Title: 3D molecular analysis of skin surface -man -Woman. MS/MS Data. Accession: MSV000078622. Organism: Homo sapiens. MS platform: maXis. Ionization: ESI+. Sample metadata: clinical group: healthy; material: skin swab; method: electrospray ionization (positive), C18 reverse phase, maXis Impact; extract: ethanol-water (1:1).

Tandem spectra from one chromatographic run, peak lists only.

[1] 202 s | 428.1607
426.2339 -- 0.31; 425.7164 -- 0.23; 411.3591 -- 0.23; 406.2497 -- 0.31; 405.0073 -- 0.31; 396.1938 -- 0.25; 390.0943 -- 0.24; 388.9829 -- 0.35; 388.9515 -- 0.35; 386.1780 -- 0.23; 385.0254 -- 0.22; 350.2773 -- 0.23; 347.0707 -- 0.28; 287.1751 -- 0.26; 265.1566 -- 0.32; 245.1459 -- 0.21; 243.1549 -- 0.67; 235.1556 -- 0.33; 230.1479 -- 0.35; 222.1526 -- 0.37; 221.1378 -- 0.51; 205.1501 -- 0.27; 199.1273 -- 0.27; 178.1227 -- 0.33; 177.1150 -- 0.57; 176.8767 -- 0.34; 155.0979 -- 0.33; 133.0875 -- 1.00

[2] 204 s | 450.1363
448.2667 -- 0.59; 448.1877 -- 0.67; 447.7834 -- 0.59; 447.4223 -- 0.64; 440.2530 -- 0.68; 439.7813 -- 0.25; 439.7521 -- 1.00; 439.2523 -- 0.58; 425.2811 -- 0.63; 424.2395 -- 0.52; 413.8244 -- 0.53; 411.2701 -- 0.47; 404.9711 -- 0.49; 393.2287 -- 0.56; 389.8976 -- 0.34; 381.2083 -- 0.42; 376.0394 -- 0.15; 365.2102 -- 0.27; 359.2305 -- 0.77; 351.1677 -- 0.25; 348.8708 -- 0.36; 313.0993 -- 0.60; 295.1812 -- 0.59; 277.9038 -- 0.40; 254.7814 -- 0.23; 245.8223 -- 0.40; 185.1240 -- 0.74; 181.0478 -- 0.64

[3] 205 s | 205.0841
203.1514 -- 0.17; 202.8338 -- 0.13; 201.8291 -- 0.16; 200.9170 -- 0.12; 189.0924 -- 0.15; 187.9449 -- 0.11; 186.9560 -- 0.15; 185.9860 -- 0.30; 179.1295 -- 0.49; 178.1204 -- 1.00; 176.9349 -- 0.15; 173.0786 -- 0.10; 170.8242 -- 0.17; 170.0138 -- 0.21; 169.1199 -- 0.24; 169.0190 -- 0.23; 165.1251 -- 0.20; 161.0013 -- 0.11; 160.9558 -- 0.24; 148.8747 -- 0.19; 135.0245 -- 0.22; 107.1228 -- 0.19; 85.0418 -- 0.24

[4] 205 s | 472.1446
470.2764 -- 1.00; 469.7709 -- 0.73; 469.2400 -- 0.55; 461.7703 -- 0.76; 461.2619 -- 0.89; 452.9522 -- 0.35; 442.1172 -- 0.46; 438.5180 -- 0.55; 427.0147 -- 0.48; 422.8186 -- 0.56; 415.2831 -- 0.35; 413.2625 -- 0.76; 395.9324 -- 0.37; 385.6971 -- 0.47; 385.2202 -- 0.35; 351.1417 -- 0.47; 349.3914 -- 0.39; 319.2273 -- 0.37; 302.8334 -- 0.52; 301.1321 -- 0.52; 298.2215 -- 0.71; 205.1248 -- 0.38; 204.0656 -- 0.40; 192.0784 -- 0.42; 191.0016 -- 0.39; 162.0913 -- 0.62; 155.0706 -- 0.36; 103.1405 -- 0.43

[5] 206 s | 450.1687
447.3502 -- 0.30; 430.0136 -- 0.39; 427.1877 -- 0.28; 423.7482 -- 0.25; 414.0029 -- 0.28; 413.2623 -- 0.30; 411.1333 -- 0.37; 397.2321 -- 0.36; 395.2598 -- 0.35; 392.1211 -- 0.46; 387.2112 -- 0.38; 364.9938 -- 0.28; 359.2534 -- 0.34; 341.9630 -- 0.39; 324.9379 -- 0.45; 309.6933 -- 0.39; 295.2225 -- 0.39; 287.1753 -- 0.57; 265.1674 -- 1.00; 265.1179 -- 0.30; 263.0032 -- 0.35; 253.0757 -- 0.35; 243.1530 -- 0.46; 221.1426 -- 0.45; 205.1331 -- 0.30; 177.1181 -- 0.73; 175.1003 -- 0.42; 155.0980 -- 0.40

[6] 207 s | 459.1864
457.1250 -- 0.29; 456.8995 -- 0.38; 450.2758 -- 0.65; 441.2978 -- 0.29; 441.2643 -- 0.36; 437.2358 -- 0.44; 435.2119 -- 0.45; 434.3779 -- 1.00; 433.1098 -- 0.79; 426.1273 -- 0.56; 420.9470 -- 0.67; 420.0453 -- 0.15; 418.2365 -- 0.74; 417.9110 -- 0.77; 413.2502 -- 0.53; 398.0180 -- 0.56; 384.1163 -- 0.83; 369.1416 -- 0.67; 359.0724 -- 0.42; 301.1255 -- 0.44; 299.9526 -- 0.11; 287.1483 -- 0.73; 266.1719 -- 0.30; 242.0002 -- 0.44; 221.1422 -- 0.67; 188.0542 -- 0.52; 162.0661 -- 0.61; 133.0847 -- 0.58

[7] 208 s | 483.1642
481.3032 -- 0.38; 480.7954 -- 0.43; 472.2708 -- 0.37; 465.1241 -- 0.33; 461.7761 -- 0.46; 441.0557 -- 0.34; 440.2871 -- 0.32; 395.1612 -- 0.34; 384.2414 -- 0.40; 358.1118 -- 0.34; 357.1259 -- 0.34; 343.2487 -- 0.34; 341.9780 -- 0.40; 329.1805 -- 0.50; 320.8902 -- 0.33; 320.6834 -- 0.44; 309.1967 -- 0.33; 303.1352 -- 0.36; 276.1589 -- 0.44; 274.1752 -- 0.38; 267.0526 -- 0.32; 264.8524 -- 0.36; 254.1525 -- 1.00; 252.1714 -- 0.46; 232.1280 -- 0.43; 188.1007 -- 0.47; 133.0861 -- 0.32; 129.1003 -- 0.32

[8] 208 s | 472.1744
453.9401 -- 0.55; 450.2719 -- 0.49; 442.2726 -- 0.49; 428.7646 -- 0.43; 413.2648 -- 0.76; 397.2565 -- 0.44; 384.7291 -- 0.40; 357.1485 -- 0.42; 354.0529 -- 0.41; 331.2089 -- 0.55; 329.0794 -- 0.66; 309.1895 -- 0.42; 287.1725 -- 0.54; 254.0772 -- 0.39; 247.0722 -- 0.42; 243.1534 -- 1.00; 231.0486 -- 0.39; 221.1394 -- 0.54; 199.1249 -- 0.65; 181.0588 -- 0.39; 177.1142 -- 0.96; 155.1006 -- 0.55; 144.8720 -- 0.57; 134.0899 -- 0.41; 133.0871 -- 0.46; 131.0816 -- 0.39; 119.0661 -- 0.51; 117.0899 -- 0.42

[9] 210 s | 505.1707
503.3166 -- 0.57; 502.8099 -- 1.00; 502.2499 -- 0.38; 494.8045 -- 0.39; 494.2944 -- 0.60; 484.2860 -- 0.40; 463.0284 -- 0.39; 458.8801 -- 0.38; 446.4843 -- 0.41; 446.0766 -- 0.38; 443.0851 -- 0.41; 408.2126 -- 0.45; 397.2687 -- 0.45; 364.9259 -- 0.47; 321.3896 -- 0.41; 305.1481 -- 0.40; 298.6827 -- 0.49; 298.1640 -- 0.51; 296.1879 -- 0.39; 291.1752 -- 0.40; 276.1610 -- 0.44; 254.1440 -- 0.68; 232.1267 -- 0.84; 217.0988 -- 0.38; 210.1161 -- 0.46; 188.1023 -- 0.38; 166.0883 -- 0.55; 117.0943 -- 0.39

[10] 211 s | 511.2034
507.9158 -- 0.28; 506.2881 -- 0.44; 505.8007 -- 0.66; 505.2885 -- 1.00; 503.3252 -- 0.31; 502.7896 -- 0.61; 480.4620 -- 0.33; 473.2707 -- 0.39; 453.1903 -- 0.38; 450.1245 -- 0.36; 436.9536 -- 0.41; 431.1539 -- 0.35; 407.9688 -- 0.33; 342.8619 -- 0.33; 323.0470 -- 0.35; 312.9839 -- 0.42; 295.1306 -- 0.35; 292.9503 -- 0.36; 289.1619 -- 0.38; 267.0593 -- 0.30; 251.8241 -- 0.58; 245.9571 -- 0.46; 221.1399 -- 0.28; 188.1063 -- 0.55; 177.1127 -- 0.41; 166.0883 -- 0.50; 161.0597 -- 0.36; 131.0635 -- 0.42

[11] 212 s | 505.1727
503.3107 -- 0.57; 487.1937 -- 0.47; 480.8291 -- 0.47; 458.1176 -- 0.47; 452.2464 -- 0.50; 450.0064 -- 0.42; 443.1565 -- 0.44; 415.2679 -- 0.43; 376.8705 -- 0.46; 372.0842 -- 0.46; 351.1426 -- 0.44; 341.2391 -- 0.57; 339.0739 -- 0.53; 325.7529 -- 0.56; 320.1780 -- 0.53; 310.9911 -- 0.46; 295.1855 -- 0.46; 281.9362 -- 0.41; 275.9708 -- 0.53; 264.1150 -- 0.57; 263.1295 -- 0.43; 262.0139 -- 0.49; 242.9208 -- 0.44; 209.0104 -- 0.47; 177.1127 -- 1.00; 166.0986 -- 0.54; 133.0850 -- 0.52; 103.0580 -- 0.41

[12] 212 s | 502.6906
500.3121 -- 0.95; 485.1317 -- 0.49; 473.0760 -- 0.54; 469.3743 -- 0.61; 469.1329 -- 0.89; 455.0393 -- 0.56; 443.9360 -- 0.32; 442.2940 -- 0.65; 440.9350 -- 0.60; 428.1720 -- 0.26; 415.2599 -- 0.70; 411.4811 -- 0.21; 379.4359 -- 0.09; 368.1757 -- 0.65; 355.0986 -- 0.44; 326.9500 -- 0.63; 325.1176 -- 0.51; 323.2284 -- 0.77; 317.9282 -- 0.68; 296.8904 -- 0.60; 295.1889 -- 0.68; 289.2026 -- 0.58; 235.9349 -- 1.00; 219.1766 -- 0.09; 200.0244 -- 0.75; 173.9965 -- 0.70
